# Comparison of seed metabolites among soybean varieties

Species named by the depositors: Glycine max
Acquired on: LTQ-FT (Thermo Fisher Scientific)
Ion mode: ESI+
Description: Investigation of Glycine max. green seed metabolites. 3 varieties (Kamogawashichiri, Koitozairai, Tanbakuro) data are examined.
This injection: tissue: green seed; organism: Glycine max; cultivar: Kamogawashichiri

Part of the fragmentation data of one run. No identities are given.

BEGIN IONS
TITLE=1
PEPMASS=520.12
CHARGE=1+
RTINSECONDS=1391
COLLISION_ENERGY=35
271.08 100
272.14 14
433.00 4
END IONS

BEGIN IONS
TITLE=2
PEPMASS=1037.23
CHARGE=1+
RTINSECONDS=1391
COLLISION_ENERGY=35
519.05 100
810.73 7
976.47 20
1007.73 8
1010.05 8
END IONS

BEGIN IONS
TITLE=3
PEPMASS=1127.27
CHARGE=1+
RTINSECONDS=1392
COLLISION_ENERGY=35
518.93 32
609.40 47
865.27 5
900.91 3
948.09 3
950.14 4
962.79 4
966.48 24
968.34 7
980.58 42
981.19 53
995.60 4
996.60 6
1038.70 7
1066.65 63
1067.70 100
1068.67 23
1069.85 4
1097.77 4
1106.70 16
1107.83 11
1108.68 11
END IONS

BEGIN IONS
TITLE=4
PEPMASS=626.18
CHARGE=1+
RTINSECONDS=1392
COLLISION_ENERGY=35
177.11 10
181.15 6
195.20 4
207.21 13
381.21 10
384.77 4
395.32 14
396.55 7
397.28 13
410.93 21
413.28 68
414.48 25
415.11 26
441.03 4
551.92 4
590.46 12
591.08 86
593.38 15
594.40 6
607.35 100
608.47 49
609.46 13
END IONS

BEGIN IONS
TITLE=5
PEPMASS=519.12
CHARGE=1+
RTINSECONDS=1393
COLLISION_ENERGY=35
271.13 100
272.15 12
433.06 4
END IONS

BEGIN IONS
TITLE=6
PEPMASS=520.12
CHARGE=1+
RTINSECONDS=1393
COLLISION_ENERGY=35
271.09 100
272.13 14
433.05 4
END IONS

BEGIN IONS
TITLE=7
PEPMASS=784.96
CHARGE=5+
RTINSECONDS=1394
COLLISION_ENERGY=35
764.70 6
765.48 6
919.11 3
938.04 5
944.14 16
944.93 4
951.63 6
952.66 5
955.41 8
956.18 100
END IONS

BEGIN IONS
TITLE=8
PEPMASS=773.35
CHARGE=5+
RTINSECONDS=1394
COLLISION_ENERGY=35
753.71 9
904.68 3
905.53 6
924.08 4
929.59 12
930.24 10
938.48 5
941.27 10
941.94 100
END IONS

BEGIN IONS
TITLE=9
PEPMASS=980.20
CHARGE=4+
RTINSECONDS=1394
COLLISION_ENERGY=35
929.93 18
934.01 50
934.68 41
949.06 20
951.13 14
955.22 14
956.10 64
962.32 18
1154.31 33
1201.26 17
1206.64 28
1207.56 19
1212.78 14
1215.56 38
1216.36 100
1217.26 51
1259.90 15
1264.75 16
1268.10 22
1269.08 18
1274.22 72
1275.13 27
END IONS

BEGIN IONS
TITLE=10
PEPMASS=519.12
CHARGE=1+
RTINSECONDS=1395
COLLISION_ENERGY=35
271.14 100
272.12 14
433.01 4
END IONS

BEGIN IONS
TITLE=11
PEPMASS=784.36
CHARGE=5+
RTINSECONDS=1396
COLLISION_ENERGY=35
765.02 19
909.36 3
919.19 9
937.90 6
943.81 26
944.53 10
949.04 7
951.56 3
952.20 11
953.01 6
955.78 97
956.51 100
END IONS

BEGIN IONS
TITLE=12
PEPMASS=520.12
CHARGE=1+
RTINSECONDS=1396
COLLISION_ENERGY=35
271.10 100
272.15 14
273.23 8
433.03 5
END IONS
